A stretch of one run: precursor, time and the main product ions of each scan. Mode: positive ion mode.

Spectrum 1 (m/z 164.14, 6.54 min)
164.1433 = 100.00
113.9639 = 45.02
72.9377 = 12.00
131.9743 = 10.57
90.9481 = 4.92
140.9844 = 2.73

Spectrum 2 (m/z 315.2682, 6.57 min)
159.1166 = 100.00
145.1011 = 54.93
81.0702 = 54.30
95.0857 = 46.48
215.1793 = 31.76
149.1323 = 28.69
107.0856 = 27.83
119.0855 = 25.24
121.1010 = 25.12
109.1016 = 24.04
173.1319 = 23.52
147.1168 = 23.50
93.0702 = 22.94
161.1321 = 22.45
85.0652 = 20.45
315.2679 = 19.12
201.1635 = 18.71
135.1167 = 18.01
187.1481 = 17.41
297.2564 = 17.19
133.1012 = 14.28
189.1634 = 13.38
163.1480 = 12.85
105.0700 = 12.72
175.1481 = 12.51
97.1012 = 12.39
55.0548 = 11.99
123.1169 = 11.94
69.0703 = 11.37
241.1950 = 11.00
217.1944 = 10.53
57.0704 = 6.47
157.1010 = 6.12
213.1629 = 5.93
67.0547 = 5.62
219.8674 = 5.25

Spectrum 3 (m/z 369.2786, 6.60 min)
95.0858 = 100.00
109.1014 = 78.56
81.0703 = 77.78
69.0705 = 66.21
147.1166 = 62.74
121.1013 = 53.03
323.2743 = 52.69
135.1167 = 48.97
123.1168 = 48.75
213.1637 = 48.29
107.0857 = 44.60
369.2784 = 43.87
93.0702 = 37.06
119.0860 = 35.13
199.1484 = 33.86
105.0700 = 31.42
159.1165 = 31.08
259.1691 = 30.76
145.1010 = 30.13
149.1323 = 29.69
161.1323 = 28.59
67.0547 = 28.27
97.1015 = 27.44
133.1013 = 24.83
111.1169 = 23.66
57.0705 = 22.09
173.1325 = 21.15
83.0858 = 19.67
131.0856 = 19.08
187.1488 = 17.99
185.1323 = 11.65
171.1168 = 11.45
175.1484 = 11.36
227.1785 = 11.28
55.0548 = 11.05
267.2104 = 10.86

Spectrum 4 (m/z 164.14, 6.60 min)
164.1432 = 100.00
113.9638 = 41.14
131.9742 = 10.44
72.9376 = 10.19
90.9480 = 4.44
100.0248 = 1.77

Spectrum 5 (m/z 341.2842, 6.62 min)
81.0703 = 100.00
119.0857 = 93.85
95.0859 = 90.09
283.2418 = 76.42
121.1014 = 70.36
159.1167 = 69.63
149.1322 = 67.53
107.0857 = 66.80
109.1015 = 65.72
93.0702 = 61.13
173.1323 = 57.62
163.1481 = 51.51
135.1168 = 48.68
147.1166 = 46.44
161.1323 = 41.97
133.1014 = 40.53
323.2733 = 39.21
123.1171 = 38.43
145.1013 = 35.40
69.0704 = 34.50
227.1801 = 33.67
187.1483 = 31.98
213.1631 = 30.54
215.1781 = 28.86
109.0649 = 28.49
71.0497 = 26.86
189.1637 = 26.61
105.0702 = 26.42
191.1796 = 25.95
201.1637 = 25.83
175.1480 = 22.88
111.0808 = 21.20
157.1012 = 18.53
199.1482 = 18.33
131.0856 = 17.88
57.0705 = 16.74

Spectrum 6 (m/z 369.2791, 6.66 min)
95.0859 = 100.00
109.1014 = 69.73
81.0703 = 63.23
69.0705 = 50.00
123.1168 = 42.19
93.0702 = 33.76
107.0858 = 33.67
131.0851 = 32.76
105.0701 = 31.81
121.1012 = 30.10
133.1011 = 29.44
369.2779 = 28.37
323.2728 = 26.81
147.1166 = 26.68
83.0858 = 25.22
213.1636 = 24.57
161.1326 = 23.55
57.0705 = 21.59
145.1010 = 20.29
149.1321 = 19.60
159.1168 = 19.31
173.1322 = 18.85
111.1171 = 18.26
149.0599 = 18.05
135.1168 = 17.53
137.1324 = 16.27
163.1480 = 11.29
119.0855 = 10.68
91.0543 = 10.67
259.1697 = 10.29
199.1476 = 10.13
67.0547 = 9.75
72.0812 = 9.58
97.1014 = 9.42
203.1064 = 9.11
175.1484 = 9.10

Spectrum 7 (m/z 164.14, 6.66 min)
164.1432 = 100.00
113.9638 = 41.14
72.9376 = 10.46
131.9742 = 9.94
90.9480 = 4.65
63.9280 = 2.93
107.0859 = 1.84

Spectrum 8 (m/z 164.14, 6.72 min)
164.1431 = 100.00
113.9638 = 43.16
131.9741 = 11.62
72.9376 = 11.14
90.9480 = 4.40
107.0856 = 2.65

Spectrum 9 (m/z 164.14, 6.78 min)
164.1432 = 100.00
113.9638 = 45.95
131.9742 = 12.35
72.9377 = 11.40
90.9480 = 4.88
64.0545 = 2.16

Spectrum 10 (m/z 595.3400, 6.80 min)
529.2823 = 100.00
511.2714 = 67.68
531.2978 = 43.80
495.2402 = 34.77
480.2174 = 20.90
530.2861 = 19.69
496.2466 = 19.48
512.2750 = 13.12
63.9034 = 9.45
513.2403 = 9.44
532.2992 = 6.85
63.8997 = 6.31
494.2308 = 6.30
481.2165 = 4.23

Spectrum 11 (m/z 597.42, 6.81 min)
531.2788 = 100.00
513.2684 = 63.28
497.2382 = 41.24
533.2951 = 37.84
530.2871 = 30.66
532.2865 = 27.00
482.2144 = 21.14
512.2746 = 19.95
498.2412 = 18.16
496.2388 = 17.52
514.2691 = 13.93
515.2477 = 11.74
534.2945 = 11.44
329.2080 = 11.36
167.1067 = 4.87
481.2140 = 4.59
121.1012 = 4.30
245.1506 = 4.16
93.0704 = 4.06

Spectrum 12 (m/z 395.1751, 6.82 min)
98.0967 = 100.00
311.1169 = 54.30
182.1539 = 19.57
312.1192 = 5.11
95.0859 = 4.69
81.0703 = 4.19
109.1015 = 4.08

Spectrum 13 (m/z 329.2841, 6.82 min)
95.0859 = 100.00
81.0704 = 87.26
107.0857 = 74.76
121.1013 = 73.14
109.1014 = 70.56
161.1326 = 66.60
119.0856 = 61.87
147.1168 = 60.21
93.0701 = 54.05
135.1168 = 50.15
133.1010 = 48.14
93.0370 = 47.53
175.1481 = 46.61
189.1638 = 41.75
75.0265 = 40.33
187.1481 = 38.62
159.1166 = 36.21
105.0701 = 35.35
123.1169 = 34.94
203.1795 = 33.89
173.1319 = 30.32
149.1322 = 29.13
271.2422 = 27.86
69.0706 = 26.68
163.1473 = 26.20
145.1008 = 24.04
215.1792 = 23.93
201.1640 = 21.94
97.1015 = 21.23
83.0858 = 20.06
71.0496 = 19.85
99.0808 = 18.19
329.2843 = 17.68
311.2744 = 17.49
177.1637 = 16.99
137.1325 = 14.66

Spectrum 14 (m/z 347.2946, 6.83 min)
95.0858 = 100.00
107.0856 = 83.69
81.0703 = 77.25
121.1010 = 76.42
109.1013 = 76.07
135.1169 = 66.70
133.1012 = 53.52
93.0702 = 51.51
149.1325 = 49.29
147.1167 = 43.53
163.1479 = 39.72
119.0852 = 39.36
161.1325 = 36.96
71.0498 = 34.74
123.1171 = 33.89
189.1634 = 32.01
153.1273 = 24.39
105.0701 = 24.01
69.0704 = 21.89
203.1796 = 21.44
187.1476 = 20.95
159.1167 = 20.26
173.1319 = 19.58
127.1119 = 17.29
99.0807 = 10.63
79.0545 = 9.70
145.1008 = 9.38
139.1120 = 7.88
57.0704 = 7.76
175.1482 = 7.75
201.1634 = 7.39
55.0548 = 7.22
113.0961 = 7.03
83.0859 = 6.85
137.1324 = 6.77
243.2094 = 6.14

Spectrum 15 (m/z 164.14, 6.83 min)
164.1432 = 100.00
113.9638 = 49.44
131.9742 = 13.56
72.9376 = 13.02
90.9481 = 5.31
107.0857 = 2.71
64.0526 = 2.49

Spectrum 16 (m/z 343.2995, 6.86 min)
81.0703 = 100.00
95.0859 = 99.71
121.1012 = 84.91
109.1015 = 75.20
107.0857 = 71.88
149.1324 = 65.67
161.1327 = 54.54
147.1169 = 48.93
105.0703 = 46.04
133.1012 = 40.70
123.1168 = 38.62
135.1167 = 37.94
119.0854 = 37.92
217.1949 = 35.08
69.0705 = 34.47
93.0701 = 30.93
189.1635 = 30.83
215.1792 = 30.47
240.2319 = 30.10
159.1165 = 27.98
163.1478 = 26.15
175.1478 = 24.49
67.0547 = 24.45
343.2981 = 22.63
85.0652 = 21.78
173.1322 = 21.41
64.0971 = 20.18
145.1007 = 20.08
187.1481 = 19.53
131.0853 = 18.96
201.1643 = 17.35
113.0959 = 11.60
137.1322 = 10.92
55.0549 = 10.64
79.0548 = 10.39
83.0859 = 8.73

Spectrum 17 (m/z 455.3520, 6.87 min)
229.1584 = 100.00
207.1740 = 72.07
189.1635 = 63.67
233.1532 = 35.84
247.1691 = 32.30
437.3411 = 18.65
135.1166 = 17.93
215.1424 = 16.65
133.1009 = 15.89
231.1736 = 13.95
119.0855 = 13.32
109.1015 = 12.49
95.0858 = 11.16
107.0858 = 10.28
147.1169 = 9.84
163.1482 = 9.63
230.1616 = 9.28
175.1116 = 9.03
121.1011 = 7.98
81.0702 = 7.55
149.1326 = 7.50
208.1779 = 7.04
159.1168 = 6.81
125.0600 = 6.65
419.3295 = 4.43
85.0652 = 4.34
283.2052 = 4.27

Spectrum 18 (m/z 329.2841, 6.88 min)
95.0859 = 100.00
109.1014 = 87.79
81.0704 = 79.39
121.1013 = 70.21
135.1167 = 67.92
107.0858 = 58.84
147.1167 = 51.12
133.1012 = 47.24
161.1324 = 46.92
175.1481 = 42.43
119.0857 = 41.06
149.1322 = 39.09
187.1482 = 38.70
93.0702 = 37.13
93.0370 = 36.35
189.1637 = 34.23
75.0265 = 34.03
123.1168 = 33.74
69.0704 = 31.42
159.1165 = 28.83
173.1323 = 28.32
311.2732 = 27.98
105.0703 = 27.32
203.1795 = 26.76
201.1642 = 25.42
329.2831 = 23.93
145.1012 = 23.05
271.2415 = 21.72
97.1014 = 20.65
163.1482 = 18.87
177.1636 = 16.80
215.1793 = 16.36
113.0963 = 16.11
255.2107 = 15.97
83.0859 = 14.62
65.0507 = 13.66

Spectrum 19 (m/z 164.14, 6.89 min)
164.1432 = 100.00
113.9638 = 40.11
72.9376 = 11.08
131.9741 = 10.89
90.9480 = 4.82
107.0857 = 2.60

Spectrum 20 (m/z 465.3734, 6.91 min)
95.0858 = 100.00
81.0703 = 99.71
119.0856 = 67.58
121.1014 = 64.94
107.0857 = 60.74
109.1013 = 58.74
149.1324 = 56.79
135.1169 = 51.37
93.0701 = 51.17
159.1166 = 48.68
105.0699 = 48.02
133.1009 = 45.75
89.0601 = 44.24
147.1166 = 43.80
161.1319 = 41.80
173.1318 = 38.72
145.1011 = 36.60
57.0704 = 34.33
163.1477 = 29.64
187.1481 = 28.47
215.1791 = 27.91
217.1942 = 26.64
123.1166 = 24.55
175.1478 = 24.39
67.0547 = 23.24
69.0703 = 21.89
131.0852 = 21.89
199.1475 = 20.15
171.1165 = 20.08
203.1798 = 18.91
189.1631 = 12.77
83.0857 = 12.72
71.0862 = 12.46
91.0544 = 11.99
157.1009 = 10.93
133.0858 = 10.62

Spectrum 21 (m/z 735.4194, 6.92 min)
457.2305 = 100.00
735.4178 = 49.76
441.2367 = 15.28
679.3508 = 9.98
458.2326 = 9.89
514.2635 = 5.49

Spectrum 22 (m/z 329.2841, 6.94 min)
81.0703 = 100.00
95.0859 = 85.45
121.1013 = 56.25
109.1014 = 52.88
107.0858 = 50.49
69.0704 = 46.70
147.1166 = 42.92
133.1011 = 40.19
161.1323 = 39.43
159.1167 = 38.65
173.1324 = 38.04
135.1168 = 36.28
93.0703 = 31.03
119.0856 = 29.39
123.1171 = 28.66
175.1475 = 28.64
105.0702 = 26.61
93.0369 = 26.29
75.0267 = 25.71
149.1324 = 22.92
145.1010 = 22.47
189.1631 = 21.08
187.1484 = 20.92
203.1793 = 20.40
163.1474 = 19.47
83.0860 = 18.93
271.2417 = 18.86
311.2731 = 18.13
201.1633 = 17.49
215.1793 = 17.47
65.0514 = 15.28
67.0547 = 14.72
137.1324 = 12.93
229.1949 = 12.17
199.1480 = 11.64
57.0705 = 11.59

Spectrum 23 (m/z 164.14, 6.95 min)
164.1432 = 100.00
113.9638 = 43.82
72.9376 = 10.68
131.9742 = 10.49
90.9481 = 4.63
63.9398 = 2.21
107.0858 = 1.85

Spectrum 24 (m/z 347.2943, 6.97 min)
95.0859 = 100.00
123.1170 = 91.11
109.1014 = 90.33
81.0704 = 79.69
107.0858 = 74.46
121.1013 = 65.53
83.0860 = 59.81
97.1017 = 58.01
93.0703 = 46.22
133.1012 = 33.72
69.0704 = 32.96
105.0702 = 28.61
67.0548 = 23.96
55.0549 = 19.17
151.1118 = 18.57
125.0962 = 18.36
189.1638 = 17.61
119.0855 = 16.99
147.1170 = 16.59
135.1168 = 16.41
71.0498 = 13.75
149.1322 = 12.66
207.1741 = 11.60
79.0545 = 11.49
173.1328 = 7.03
159.1173 = 6.75
139.1116 = 6.50
161.1327 = 5.96
137.0961 = 5.67
57.0705 = 5.47
179.1798 = 5.45
131.0854 = 5.27
85.0651 = 4.88
215.1783 = 4.75
111.1172 = 4.74
203.1805 = 4.61

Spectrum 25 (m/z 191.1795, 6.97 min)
191.1793 = 100.00
121.1013 = 66.36
95.0859 = 60.21
135.1168 = 56.54
107.0857 = 34.18
109.1014 = 31.47
69.0704 = 21.22
93.0703 = 18.01
149.1323 = 15.55
83.0860 = 13.10
81.0703 = 10.90
97.1015 = 8.03
123.1169 = 6.70
55.0549 = 5.21
122.1044 = 4.60
133.1010 = 3.98
136.1204 = 3.63
57.0706 = 3.60
79.0548 = 3.17
67.0548 = 2.86
105.0699 = 2.68

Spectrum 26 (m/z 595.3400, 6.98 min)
467.2827 = 100.00
465.2667 = 58.98
294.0758 = 47.61
449.2343 = 34.89
451.2509 = 30.64
531.2974 = 24.87
262.0858 = 23.91
450.2421 = 22.44
280.0964 = 21.24
468.2862 = 16.37
511.2693 = 16.03
281.1037 = 13.20
466.2698 = 12.88
491.2561 = 11.87
261.0775 = 11.67
463.2502 = 11.28
447.2144 = 8.67
263.0928 = 7.21
245.0469 = 6.06
436.2257 = 6.05
529.2800 = 6.00
513.2859 = 5.20
279.0878 = 4.98
295.0803 = 4.98
493.2735 = 4.88
483.2753 = 4.67
432.1925 = 4.64
448.2266 = 4.53
452.2521 = 4.52
273.0887 = 4.50
291.0971 = 4.47
433.2023 = 4.22
290.0904 = 4.15

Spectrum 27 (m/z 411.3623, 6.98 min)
95.0859 = 100.00
163.1480 = 86.82
107.0858 = 60.94
121.1013 = 54.93
149.1324 = 54.69
109.1014 = 50.73
189.1637 = 44.12
177.1636 = 38.23
81.0704 = 38.06
203.1793 = 34.86
135.1167 = 31.47
175.1480 = 30.47
93.0702 = 25.15
161.1325 = 24.72
119.0857 = 23.01
123.1169 = 21.08
133.1012 = 20.21
191.1795 = 18.81
147.1168 = 18.29
187.1481 = 16.20
411.3623 = 14.34
105.0702 = 12.70
83.0859 = 10.88
69.0705 = 10.58
201.1639 = 10.36
231.2109 = 9.55
137.1324 = 9.18
159.1168 = 9.00
173.1324 = 8.88
67.0548 = 7.98
215.1789 = 7.83
145.1011 = 7.14
164.1518 = 6.54
97.1016 = 5.88
79.0548 = 5.39
55.0550 = 5.30

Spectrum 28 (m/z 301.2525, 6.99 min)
109.1014 = 100.00
81.0703 = 71.53
95.0859 = 57.37
301.2520 = 55.91
283.2413 = 49.37
123.1169 = 44.53
161.1323 = 42.19
121.1011 = 41.77
159.1168 = 41.04
107.0858 = 39.97
147.1166 = 37.30
69.0704 = 36.99
119.0856 = 32.81
133.1012 = 32.50
149.1324 = 30.66
105.0701 = 28.83
145.1013 = 28.03
173.1323 = 27.56
135.1170 = 27.03
93.0702 = 22.86
187.1482 = 22.14
175.1483 = 20.63
157.1009 = 20.06
201.1637 = 17.75
227.1794 = 17.68
83.0859 = 17.44
189.1641 = 15.26
199.1476 = 14.50
163.1476 = 14.18
185.1323 = 14.06
213.1633 = 13.67
243.2118 = 13.38
67.0547 = 12.70
215.1791 = 11.42
171.1165 = 11.15
57.0704 = 10.90

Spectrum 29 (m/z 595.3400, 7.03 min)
467.2820 = 100.00
449.2347 = 66.26
294.0758 = 45.68
465.2673 = 35.72
451.2512 = 26.78
450.2403 = 23.18
262.0856 = 22.90
280.0962 = 19.57
281.1054 = 18.58
468.2852 = 17.41
261.0784 = 14.26
447.2178 = 13.87
432.1977 = 12.22
245.0463 = 11.92
515.2628 = 9.56
466.2670 = 8.45
463.2477 = 8.44
452.2538 = 6.17
245.0835 = 6.17
436.2257 = 6.16
290.0911 = 5.63
279.0878 = 5.56
263.0926 = 5.47
95.0859 = 5.25

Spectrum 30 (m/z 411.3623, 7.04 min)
95.0858 = 100.00
163.1479 = 85.89
107.0857 = 67.43
121.1012 = 62.65
149.1323 = 49.78
109.1014 = 49.27
189.1635 = 45.87
135.1167 = 43.87
81.0703 = 41.06
161.1323 = 30.76
177.1637 = 29.54
175.1479 = 28.81
93.0702 = 27.64
203.1793 = 26.07
119.0856 = 24.96
133.1011 = 24.39
123.1167 = 22.02
147.1167 = 21.97
187.1483 = 16.72
105.0701 = 15.09
191.1792 = 13.09
201.1635 = 12.73
69.0705 = 11.13
159.1165 = 11.08
137.1327 = 10.71
67.0549 = 10.25
83.0859 = 9.55
179.1428 = 8.63
231.2113 = 8.22
411.3631 = 7.53
173.1324 = 7.36
229.1947 = 7.28
145.1008 = 7.01
97.1014 = 6.85
215.1793 = 6.19
79.0546 = 5.84

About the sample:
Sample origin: Euphorbiaceae
Mass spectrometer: Q-Exactive Plus
Preparation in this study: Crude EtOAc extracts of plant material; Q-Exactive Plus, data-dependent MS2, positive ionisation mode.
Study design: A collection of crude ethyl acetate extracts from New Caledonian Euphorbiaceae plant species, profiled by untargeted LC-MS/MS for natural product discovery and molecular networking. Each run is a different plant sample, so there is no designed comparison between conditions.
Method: Q-Exactive Plus, ddMS2, positive mode
Setting: New Caledonia
Material: plant crude extract
Extract: ethyl acetate
Study: New Caledonian Euphorbiaceae part1
Repository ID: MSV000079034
